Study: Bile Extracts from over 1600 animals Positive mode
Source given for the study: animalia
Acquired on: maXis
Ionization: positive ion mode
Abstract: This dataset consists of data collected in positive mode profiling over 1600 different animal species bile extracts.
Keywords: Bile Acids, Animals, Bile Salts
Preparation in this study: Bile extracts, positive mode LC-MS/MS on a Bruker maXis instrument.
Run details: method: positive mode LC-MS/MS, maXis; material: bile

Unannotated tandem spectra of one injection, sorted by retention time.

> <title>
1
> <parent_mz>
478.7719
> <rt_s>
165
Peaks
115.089[0.07]
129.100[0.21]
136.075[0.10]
198.124[0.11]
199.109[0.11]
199.140[0.07]
215.136[0.10]
216.141[0.09]
217.117[1.00]
218.121[0.10]
226.119[0.74]
227.117[0.07]
243.136[0.12]
279.131[0.09]
325.185[0.28]
326.181[0.07]
394.204[0.08]
412.219[0.07]
END

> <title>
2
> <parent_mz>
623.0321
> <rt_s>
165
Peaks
269.938[0.05]
287.947[0.05]
289.942[0.06]
331.952[0.13]
351.960[0.08]
373.966[0.06]
393.969[0.22]
395.964[0.05]
413.975[0.14]
415.970[0.16]
455.985[0.19]
457.982[0.07]
475.992[0.21]
477.988[0.38]
540.005[1.00]
541.009[0.12]
558.016[0.33]
623.032[0.92]
END

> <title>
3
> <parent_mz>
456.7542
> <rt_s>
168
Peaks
120.077[0.06]
129.101[0.17]
136.077[0.06]
182.049[0.87]
183.054[0.06]
185.094[0.05]
199.103[0.05]
208.028[1.00]
209.032[0.08]
213.086[0.08]
215.140[0.04]
227.102[0.15]
229.120[0.05]
233.149[0.04]
314.130[0.07]
327.085[0.50]
328.080[0.06]
439.180[0.05]
END

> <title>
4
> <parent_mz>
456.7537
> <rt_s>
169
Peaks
129.103[0.45]
136.076[0.55]
182.050[0.53]
183.106[0.19]
185.166[0.21]
199.106[0.18]
199.143[0.17]
201.120[0.17]
208.028[1.00]
213.082[0.23]
213.155[0.19]
215.141[0.35]
227.106[0.39]
229.121[0.25]
229.149[0.16]
249.157[0.25]
327.089[0.39]
439.183[0.19]
END

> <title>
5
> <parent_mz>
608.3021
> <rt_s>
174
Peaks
120.079[0.10]
169.093[0.09]
186.122[1.00]
187.102[0.19]
197.091[0.13]
201.121[0.18]
214.116[0.35]
215.108[0.15]
229.117[0.14]
244.085[0.09]
245.058[0.14]
245.077[0.11]
279.167[0.09]
315.130[0.15]
329.142[0.14]
430.200[0.12]
458.187[0.21]
602.323[0.11]
END

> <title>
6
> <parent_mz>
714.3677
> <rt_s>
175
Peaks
129.101[0.19]
130.086[0.12]
147.112[0.41]
197.127[0.13]
201.124[0.07]
203.065[0.14]
225.121[0.11]
231.061[0.25]
242.186[0.10]
260.195[1.00]
261.199[0.13]
340.154[0.05]
375.223[0.26]
376.227[0.05]
455.179[0.25]
456.178[0.06]
490.242[0.12]
714.366[0.86]
END

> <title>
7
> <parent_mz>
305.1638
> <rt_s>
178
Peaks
110.073[0.09]
120.080[0.21]
128.109[0.06]
129.103[1.00]
130.106[0.11]
143.117[0.08]
166.085[0.06]
173.130[0.48]
174.131[0.07]
184.108[0.12]
198.124[0.07]
209.092[0.24]
226.120[0.39]
227.107[0.10]
244.130[0.19]
262.141[0.14]
277.154[0.05]
294.177[0.14]
END

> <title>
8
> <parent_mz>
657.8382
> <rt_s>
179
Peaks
169.096[0.15]
186.123[0.26]
197.088[0.16]
213.087[0.08]
214.117[1.00]
215.114[0.14]
229.124[0.07]
232.138[0.08]
245.074[0.11]
277.082[0.07]
313.183[0.15]
344.145[0.21]
416.255[0.09]
428.209[0.08]
458.192[0.09]
557.255[0.11]
602.328[0.12]
656.313[0.07]
END

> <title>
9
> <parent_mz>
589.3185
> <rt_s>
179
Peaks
129.105[0.14]
131.077[0.13]
159.075[1.00]
185.090[0.22]
187.074[0.25]
197.126[0.14]
199.103[0.14]
201.123[0.15]
205.096[0.12]
215.136[0.31]
227.105[0.18]
245.159[0.13]
245.188[0.15]
274.102[0.14]
300.156[0.14]
317.150[0.12]
345.147[0.23]
358.189[0.13]
END

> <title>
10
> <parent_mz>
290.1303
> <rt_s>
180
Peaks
103.055[0.12]
110.072[0.44]
120.081[1.00]
121.087[0.09]
129.098[0.06]
136.074[0.07]
166.061[0.11]
176.082[0.14]
194.085[0.06]
204.079[0.06]
221.099[0.29]
222.107[0.06]
239.115[0.06]
249.097[0.16]
250.080[0.15]
251.150[0.06]
267.107[0.18]
285.114[0.08]
END

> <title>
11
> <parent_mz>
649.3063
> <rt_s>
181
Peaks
120.084[0.09]
132.097[0.11]
157.061[0.13]
173.127[0.14]
175.073[0.29]
201.121[0.44]
203.066[1.00]
204.069[0.16]
229.122[0.11]
247.127[0.19]
288.158[0.16]
298.140[0.17]
316.148[0.51]
317.157[0.14]
334.152[0.11]
344.146[0.11]
385.161[0.16]
403.184[0.23]
END

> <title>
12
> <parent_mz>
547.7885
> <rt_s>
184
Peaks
120.081[0.30]
129.100[0.13]
147.111[0.16]
175.069[0.10]
185.166[1.00]
186.169[0.21]
187.111[0.12]
203.068[0.13]
213.160[0.20]
229.118[0.14]
256.125[0.10]
260.196[0.15]
274.102[0.18]
274.140[0.13]
317.213[0.24]
332.130[0.12]
446.256[0.10]
533.288[0.16]
END

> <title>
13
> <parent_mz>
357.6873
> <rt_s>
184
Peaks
116.072[0.05]
129.102[0.28]
130.092[0.06]
136.076[0.27]
141.103[0.05]
147.114[0.09]
155.121[0.05]
156.102[0.05]
183.110[0.13]
184.099[0.06]
197.130[0.10]
198.123[0.05]
201.123[1.00]
226.153[0.42]
227.155[0.07]
235.131[0.05]
249.154[0.08]
260.194[0.07]
END

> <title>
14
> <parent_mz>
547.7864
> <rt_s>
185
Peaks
110.072[0.15]
120.081[0.16]
129.103[0.14]
155.083[0.28]
167.094[0.18]
185.163[1.00]
195.086[0.16]
201.123[0.33]
213.160[0.29]
215.104[0.14]
229.119[0.20]
256.131[0.24]
274.141[0.49]
317.214[0.25]
365.188[0.17]
446.254[0.16]
450.284[0.17]
533.287[0.17]
END

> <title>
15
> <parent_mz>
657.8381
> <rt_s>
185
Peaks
186.124[0.24]
197.089[0.15]
200.105[0.38]
200.142[0.23]
203.138[0.19]
214.119[1.00]
215.121[0.29]
229.156[0.16]
314.150[0.36]
316.143[0.15]
328.195[0.16]
382.205[0.15]
399.235[0.25]
427.227[0.51]
428.226[0.28]
428.257[0.23]
433.222[0.18]
523.285[0.16]
END

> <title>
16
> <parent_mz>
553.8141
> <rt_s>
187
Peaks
110.071[0.18]
155.084[0.18]
185.091[0.11]
185.165[0.35]
212.102[0.22]
213.158[0.39]
215.139[1.00]
261.137[0.12]
266.150[0.12]
272.162[0.19]
279.141[0.15]
284.160[0.15]
285.152[0.13]
287.210[0.10]
380.194[0.11]
398.240[0.13]
426.233[0.62]
427.232[0.19]
END

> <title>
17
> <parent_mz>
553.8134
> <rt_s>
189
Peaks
155.082[0.16]
167.083[0.09]
185.090[0.09]
185.165[0.33]
186.085[0.11]
212.102[0.22]
213.158[0.35]
215.139[1.00]
216.138[0.15]
229.152[0.10]
266.146[0.17]
272.158[0.21]
284.156[0.11]
285.157[0.11]
329.179[0.07]
398.235[0.12]
426.232[0.60]
427.238[0.15]
END

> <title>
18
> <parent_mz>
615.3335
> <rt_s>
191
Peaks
127.087[0.10]
155.081[0.64]
159.076[0.15]
201.122[0.39]
215.138[0.30]
228.132[0.14]
229.119[0.10]
233.149[0.44]
238.119[0.10]
256.129[0.74]
257.131[0.08]
272.159[0.27]
274.136[0.08]
290.168[0.11]
369.211[0.54]
370.213[0.12]
387.221[1.00]
388.224[0.20]
END

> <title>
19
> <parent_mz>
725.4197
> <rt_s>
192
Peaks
191.101[0.04]
195.114[0.04]
200.140[0.12]
211.144[0.10]
228.135[0.10]
308.195[0.16]
325.184[0.17]
391.234[0.04]
401.240[0.12]
409.240[0.08]
498.290[1.00]
499.296[0.28]
500.295[0.05]
END

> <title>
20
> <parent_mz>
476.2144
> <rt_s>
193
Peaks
106.049[0.35]
110.072[1.00]
120.080[0.95]
173.092[0.15]
201.088[0.14]
201.124[0.23]
215.140[0.12]
221.108[0.14]
229.118[0.18]
243.134[0.13]
249.100[0.23]
257.137[0.37]
267.109[0.37]
285.134[0.33]
320.121[0.12]
396.168[0.16]
414.176[0.71]
457.183[0.50]
END

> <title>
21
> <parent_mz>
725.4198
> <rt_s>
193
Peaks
183.150[0.07]
191.101[0.04]
195.112[0.07]
200.138[0.17]
211.143[0.14]
215.140[0.04]
228.133[0.10]
308.195[0.18]
325.185[0.17]
391.240[0.04]
401.239[0.13]
409.243[0.08]
498.290[1.00]
499.295[0.28]
500.298[0.05]
END

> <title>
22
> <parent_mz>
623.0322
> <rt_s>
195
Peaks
226.117[0.13]
227.101[0.06]
331.951[0.15]
333.955[0.06]
351.959[0.09]
353.955[0.06]
373.172[0.09]
393.972[0.20]
413.976[0.14]
415.977[0.11]
455.986[0.22]
475.992[0.21]
477.988[0.42]
540.006[1.00]
541.010[0.13]
558.018[0.37]
559.018[0.06]
623.031[1.00]
END

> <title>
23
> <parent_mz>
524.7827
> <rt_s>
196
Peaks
120.081[0.11]
136.075[0.92]
137.079[0.11]
159.093[0.18]
171.149[1.00]
172.151[0.13]
175.120[0.29]
199.143[0.80]
200.145[0.08]
230.114[0.08]
256.136[0.16]
261.122[0.08]
284.135[0.21]
286.148[0.10]
303.176[0.08]
344.184[0.13]
387.194[0.11]
404.223[0.23]
END

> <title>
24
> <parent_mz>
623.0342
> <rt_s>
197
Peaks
125.992[0.06]
226.117[0.06]
289.944[0.07]
331.950[0.10]
351.960[0.07]
373.962[0.05]
393.968[0.24]
413.977[0.14]
415.974[0.15]
455.987[0.19]
457.984[0.07]
475.993[0.22]
477.988[0.37]
478.985[0.05]
540.006[0.95]
541.009[0.10]
558.018[0.33]
623.033[1.00]
END

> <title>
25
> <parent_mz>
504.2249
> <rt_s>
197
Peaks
129.055[0.13]
145.099[0.22]
169.102[0.24]
183.114[0.22]
185.134[0.17]
187.112[0.67]
203.109[0.12]
203.141[0.14]
205.122[1.00]
206.129[0.12]
217.121[0.12]
249.165[0.14]
267.179[0.15]
277.159[0.18]
295.167[0.25]
313.176[0.25]
331.188[0.24]
363.161[0.13]
END

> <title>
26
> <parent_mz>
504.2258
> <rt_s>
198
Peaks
101.058[0.16]
105.069[0.13]
120.082[0.17]
145.104[0.19]
159.116[0.17]
169.102[0.27]
171.118[0.20]
183.118[0.26]
185.131[0.35]
187.111[0.43]
201.127[0.18]
203.105[0.15]
205.122[1.00]
221.145[0.16]
229.119[0.16]
249.164[0.17]
313.181[0.28]
331.187[0.42]
END

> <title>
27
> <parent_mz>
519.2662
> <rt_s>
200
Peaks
110.072[0.13]
132.102[0.19]
155.083[0.19]
167.093[0.28]
178.061[0.34]
187.145[0.10]
195.088[1.00]
210.123[0.18]
215.140[0.22]
228.135[0.13]
233.147[0.23]
256.125[0.16]
263.150[0.10]
272.159[0.20]
308.167[0.20]
369.212[0.30]
423.203[0.12]
503.193[0.10]
END

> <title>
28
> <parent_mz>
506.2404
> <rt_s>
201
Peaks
120.082[0.19]
159.116[0.15]
169.100[0.14]
171.119[0.31]
183.116[0.15]
185.128[0.12]
187.109[0.23]
187.144[0.12]
189.126[0.32]
199.112[0.16]
205.122[0.11]
207.136[0.50]
231.135[0.11]
287.201[0.29]
297.183[0.36]
315.194[0.33]
333.204[1.00]
334.209[0.23]
END

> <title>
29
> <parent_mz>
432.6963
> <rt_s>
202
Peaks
110.071[0.46]
111.072[0.11]
120.080[1.00]
121.082[0.10]
129.104[0.09]
132.102[0.15]
136.075[0.10]
183.109[0.09]
201.122[0.10]
221.099[0.10]
249.100[0.26]
257.139[0.27]
263.138[0.21]
267.106[0.29]
285.131[0.14]
295.101[0.11]
396.162[0.15]
414.176[0.34]
END

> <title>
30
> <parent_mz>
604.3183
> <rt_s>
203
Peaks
110.071[0.21]
132.100[0.27]
155.081[0.46]
167.093[0.23]
210.124[0.22]
215.139[0.32]
228.134[0.29]
233.148[0.75]
238.117[0.27]
256.128[0.70]
272.159[0.35]
337.198[0.39]
365.193[0.62]
369.212[0.80]
387.221[1.00]
388.224[0.21]
450.278[0.25]
478.275[0.45]
END

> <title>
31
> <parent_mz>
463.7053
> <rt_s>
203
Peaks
110.072[0.20]
120.081[0.18]
136.076[0.47]
166.061[0.15]
174.093[0.11]
192.104[0.20]
193.097[0.14]
207.119[0.21]
217.139[0.08]
235.117[0.51]
237.122[1.00]
238.124[0.12]
257.140[0.16]
265.122[0.08]
285.132[0.18]
364.174[0.10]
382.185[0.09]
418.171[0.23]
END

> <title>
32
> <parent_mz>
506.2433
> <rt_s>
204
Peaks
120.079[0.21]
136.074[0.23]
147.116[0.21]
171.114[0.43]
185.131[0.19]
187.107[0.24]
187.149[0.19]
189.124[0.46]
205.118[0.23]
207.136[0.60]
287.198[0.51]
297.186[0.38]
313.177[0.15]
315.193[0.51]
331.191[0.15]
333.204[1.00]
334.204[0.26]
365.177[0.35]
END

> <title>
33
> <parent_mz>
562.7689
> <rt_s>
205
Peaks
120.081[0.39]
130.049[0.60]
147.074[1.00]
189.122[0.20]
191.103[0.21]
199.108[0.52]
201.123[0.37]
205.099[0.23]
223.107[0.27]
227.101[0.62]
229.152[0.20]
244.091[0.23]
260.162[0.54]
262.117[0.26]
340.184[0.28]
363.162[0.20]
391.163[0.31]
486.257[0.31]
END

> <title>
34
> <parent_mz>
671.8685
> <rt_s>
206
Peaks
120.084[0.13]
129.102[0.22]
157.135[0.43]
185.128[0.83]
201.123[0.18]
215.139[0.14]
226.153[1.00]
229.119[0.23]
229.153[0.58]
230.146[0.15]
233.160[0.17]
286.176[0.40]
341.218[0.40]
342.117[0.19]
344.169[0.18]
440.284[0.17]
455.213[0.12]
619.282[0.12]
END

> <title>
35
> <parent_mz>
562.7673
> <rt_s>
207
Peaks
120.081[0.49]
130.050[0.59]
147.075[1.00]
187.071[0.15]
199.107[0.24]
201.125[0.20]
205.099[0.20]
227.102[0.66]
243.131[0.12]
244.093[0.22]
249.125[0.15]
260.160[0.49]
262.116[0.21]
340.188[0.25]
363.166[0.13]
391.155[0.18]
447.185[0.11]
486.251[0.35]
END

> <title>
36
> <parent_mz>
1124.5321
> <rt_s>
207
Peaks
227.106[0.07]
260.156[0.13]
340.187[0.11]
391.149[0.05]
468.255[0.04]
474.174[0.04]
474.205[0.05]
486.257[1.00]
487.258[0.32]
587.305[0.11]
588.300[0.08]
621.264[0.07]
628.331[0.04]
639.283[0.10]
865.372[0.04]
978.471[0.12]
979.471[0.07]
1124.531[0.38]
END

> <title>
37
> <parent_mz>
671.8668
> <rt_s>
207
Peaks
116.070[0.19]
129.103[0.26]
157.133[0.43]
185.129[0.85]
213.086[0.10]
215.134[0.08]
226.154[1.00]
227.159[0.13]
229.118[0.12]
229.153[0.16]
286.174[0.38]
341.217[0.36]
342.132[0.27]
342.214[0.09]
440.289[0.09]
443.212[0.07]
455.215[0.16]
618.275[0.13]
END

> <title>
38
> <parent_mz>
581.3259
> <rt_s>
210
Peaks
120.082[0.12]
136.057[0.08]
136.076[0.17]
171.147[0.07]
185.165[0.85]
186.167[0.11]
213.158[1.00]
214.161[0.09]
229.114[0.06]
235.141[0.14]
237.119[0.08]
256.141[0.09]
263.141[0.10]
284.140[0.09]
312.223[0.15]
313.233[0.07]
344.185[0.09]
404.212[0.07]
END

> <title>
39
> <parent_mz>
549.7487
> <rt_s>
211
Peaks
106.050[0.19]
110.071[0.31]
120.080[1.00]
121.083[0.11]
201.120[0.10]
219.135[0.11]
221.102[0.11]
239.112[0.09]
249.097[0.17]
257.135[0.07]
267.109[0.35]
267.148[0.28]
285.139[0.11]
295.146[0.08]
320.123[0.08]
396.172[0.08]
414.179[0.22]
457.175[0.22]
END

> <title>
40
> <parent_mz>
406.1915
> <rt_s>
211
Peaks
110.071[0.55]
120.080[0.33]
136.073[0.62]
166.056[0.14]
174.090[0.14]
192.100[0.20]
207.120[0.20]
217.136[0.10]
235.082[0.11]
235.119[0.44]
237.121[1.00]
238.128[0.19]
265.122[0.10]
283.149[0.11]
285.134[0.13]
303.144[0.56]
304.152[0.15]
400.192[0.17]
END

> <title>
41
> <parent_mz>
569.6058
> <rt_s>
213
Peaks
120.080[0.41]
136.073[0.21]
166.062[0.16]
166.089[0.43]
183.150[0.33]
207.120[0.19]
211.145[0.24]
215.140[0.31]
228.131[0.15]
229.114[0.25]
229.152[0.16]
233.165[1.00]
237.127[0.39]
253.121[0.18]
261.156[0.35]
292.122[0.16]
310.144[0.19]
318.173[0.20]
END

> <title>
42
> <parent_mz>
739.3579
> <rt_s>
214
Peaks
120.081[0.10]
136.075[0.53]
201.122[1.00]
202.128[0.14]
217.084[0.18]
227.104[0.10]
229.119[0.81]
230.120[0.10]
243.127[0.10]
251.102[0.23]
279.098[0.15]
295.134[0.17]
295.157[0.25]
312.155[0.20]
330.165[0.19]
358.197[0.16]
427.174[0.15]
445.196[0.21]
END

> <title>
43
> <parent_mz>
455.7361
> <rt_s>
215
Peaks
116.072[0.14]
120.081[1.00]
129.100[0.11]
166.087[0.60]
171.110[0.13]
199.181[0.47]
207.109[0.14]
213.087[0.12]
217.133[0.45]
227.173[0.33]
229.156[0.32]
233.165[0.11]
244.125[0.19]
245.126[0.36]
253.121[0.30]
292.121[0.13]
358.222[0.13]
360.158[0.13]
END

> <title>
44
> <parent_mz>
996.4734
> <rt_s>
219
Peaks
227.102[0.36]
243.134[0.11]
244.089[0.10]
249.124[0.10]
358.195[1.00]
359.198[0.23]
391.161[0.29]
392.160[0.11]
447.191[0.11]
459.246[0.38]
474.196[0.15]
492.217[0.18]
611.283[0.17]
621.263[0.37]
622.266[0.15]
639.281[0.52]
640.284[0.22]
996.475[0.42]
END

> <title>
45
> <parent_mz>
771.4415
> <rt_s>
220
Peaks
116.068[0.06]
120.081[0.04]
183.076[0.11]
183.149[0.27]
200.102[1.00]
201.105[0.04]
211.145[0.49]
212.148[0.05]
219.148[0.09]
229.154[0.05]
326.205[0.25]
327.213[0.07]
347.168[0.54]
348.157[0.05]
348.179[0.06]
418.244[0.11]
446.235[0.15]
656.382[0.08]
END

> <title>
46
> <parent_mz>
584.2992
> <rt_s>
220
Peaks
116.071[1.00]
117.072[0.09]
120.082[0.08]
136.081[0.07]
147.116[0.06]
183.148[0.10]
185.164[0.06]
187.074[0.05]
187.107[0.64]
188.102[0.08]
199.183[0.06]
226.114[0.07]
235.144[0.05]
324.226[0.07]
417.090[0.08]
514.133[0.11]
530.217[0.06]
558.013[0.11]
END

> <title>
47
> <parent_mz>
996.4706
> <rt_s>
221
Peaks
227.102[0.35]
243.132[0.19]
358.150[0.20]
358.198[1.00]
359.197[0.20]
363.156[0.18]
391.156[0.26]
392.171[0.14]
459.247[0.32]
460.228[0.15]
474.190[0.25]
492.212[0.20]
538.213[0.18]
611.278[0.18]
621.271[0.33]
639.281[0.60]
640.279[0.22]
996.480[0.46]
END

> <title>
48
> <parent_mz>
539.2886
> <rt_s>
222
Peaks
120.080[0.18]
129.097[0.06]
136.074[0.13]
145.099[0.08]
169.131[0.10]
173.126[0.07]
180.102[1.00]
181.107[0.10]
185.164[0.08]
197.126[0.18]
203.113[0.09]
215.148[0.07]
249.129[0.08]
261.130[0.19]
267.100[0.08]
267.122[0.09]
280.171[0.08]
295.115[0.08]
END

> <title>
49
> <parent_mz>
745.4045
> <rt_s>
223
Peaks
157.135[0.17]
185.129[0.64]
186.132[0.10]
215.139[0.11]
226.154[0.42]
263.138[1.00]
264.136[0.20]
286.174[0.48]
287.171[0.08]
342.128[0.14]
455.222[0.11]
488.287[0.35]
489.294[0.10]
587.335[0.09]
602.822[0.09]
603.334[0.09]
618.276[0.08]
717.351[0.26]
END

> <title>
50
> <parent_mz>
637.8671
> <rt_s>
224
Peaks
136.076[0.09]
171.149[0.10]
175.119[0.07]
185.165[0.05]
199.145[0.17]
199.180[0.58]
200.183[0.06]
213.158[0.06]
227.174[1.00]
228.178[0.12]
263.137[0.05]
281.223[0.04]
312.227[0.06]
326.242[0.41]
327.246[0.08]
344.181[0.06]
425.305[0.08]
489.301[0.05]
END

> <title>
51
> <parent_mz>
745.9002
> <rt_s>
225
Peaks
157.134[0.21]
185.095[0.10]
185.128[0.79]
213.088[0.11]
226.153[0.36]
241.146[0.09]
263.138[1.00]
264.142[0.11]
286.175[0.38]
287.179[0.08]
342.128[0.30]
443.176[0.10]
455.215[0.15]
488.287[0.52]
489.292[0.20]
587.352[0.16]
618.284[0.11]
717.341[0.09]
END

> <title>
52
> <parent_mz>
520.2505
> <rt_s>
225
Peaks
116.071[1.00]
120.080[0.10]
183.148[0.21]
187.107[0.28]
211.140[0.27]
213.090[0.16]
215.137[0.11]
243.135[0.13]
244.161[0.09]
249.127[0.08]
261.159[0.21]
282.108[0.09]
316.098[0.13]
389.089[0.10]
417.092[0.31]
418.092[0.09]
429.186[0.09]
514.141[0.26]
END

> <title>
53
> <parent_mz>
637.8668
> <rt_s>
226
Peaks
136.076[0.06]
143.116[0.06]
171.151[0.10]
175.121[0.06]
185.162[0.11]
199.148[0.20]
199.180[0.50]
200.184[0.06]
227.173[1.00]
228.178[0.13]
261.123[0.05]
313.222[0.05]
326.242[0.37]
327.229[0.06]
362.207[0.07]
376.223[0.09]
425.313[0.08]
590.308[0.05]
END

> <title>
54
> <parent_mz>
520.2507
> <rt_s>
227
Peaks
110.073[0.19]
116.070[0.37]
120.082[0.16]
136.078[0.25]
166.054[0.09]
183.151[0.10]
187.107[0.20]
192.107[0.09]
193.098[0.12]
201.113[0.10]
235.113[0.33]
237.122[1.00]
249.113[0.10]
257.139[0.16]
265.116[0.15]
285.134[0.22]
324.232[0.08]
382.185[0.09]
END

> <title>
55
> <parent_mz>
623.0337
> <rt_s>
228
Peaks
287.949[0.07]
289.943[0.09]
290.928[0.07]
329.960[0.06]
331.953[0.13]
351.962[0.09]
353.952[0.06]
393.971[0.26]
413.978[0.17]
415.974[0.14]
455.988[0.23]
457.979[0.09]
475.994[0.24]
477.988[0.38]
540.005[1.00]
541.008[0.11]
558.016[0.35]
623.033[0.94]
END

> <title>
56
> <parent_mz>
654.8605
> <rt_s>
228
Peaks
120.081[0.09]
136.073[0.19]
185.128[0.09]
185.163[0.42]
186.173[0.11]
201.122[0.08]
213.159[1.00]
214.170[0.21]
235.141[0.14]
256.131[0.08]
263.132[0.08]
312.228[0.33]
313.229[0.08]
417.726[0.08]
615.177[0.13]
615.220[0.34]
616.189[0.08]
616.217[0.09]
END

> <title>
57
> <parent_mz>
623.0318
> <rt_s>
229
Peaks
289.940[0.07]
331.952[0.09]
333.948[0.05]
351.961[0.09]
353.953[0.05]
393.968[0.21]
395.966[0.06]
413.978[0.13]
415.974[0.12]
455.988[0.18]
457.983[0.06]
475.990[0.20]
477.989[0.38]
478.987[0.06]
540.006[1.00]
541.012[0.12]
558.015[0.33]
623.032[0.83]
END

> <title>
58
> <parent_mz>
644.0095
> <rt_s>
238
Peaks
169.090[0.10]
183.150[0.10]
197.126[0.06]
201.130[0.07]
213.167[0.07]
229.104[0.07]
229.156[1.00]
230.161[0.17]
281.232[0.07]
300.192[0.07]
316.096[0.05]
340.187[0.06]
411.221[0.05]
503.309[0.06]
514.145[0.07]
552.236[0.07]
554.247[0.09]
572.240[0.06]
END

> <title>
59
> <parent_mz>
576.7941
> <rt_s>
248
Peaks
169.095[0.08]
183.147[0.04]
211.141[0.04]
213.079[0.05]
229.156[1.00]
230.158[0.15]
281.115[0.04]
282.167[0.05]
283.242[0.07]
300.185[0.13]
346.135[0.05]
395.273[0.05]
417.090[0.08]
455.172[0.04]
462.252[0.05]
473.197[0.05]
514.133[0.06]
556.265[0.04]
END

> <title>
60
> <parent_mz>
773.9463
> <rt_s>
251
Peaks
337.250[0.15]
338.254[0.04]
462.266[1.00]
463.269[0.30]
464.266[0.09]
480.276[0.44]
481.279[0.13]
482.278[0.04]
498.287[0.29]
499.290[0.09]
516.297[0.11]
END
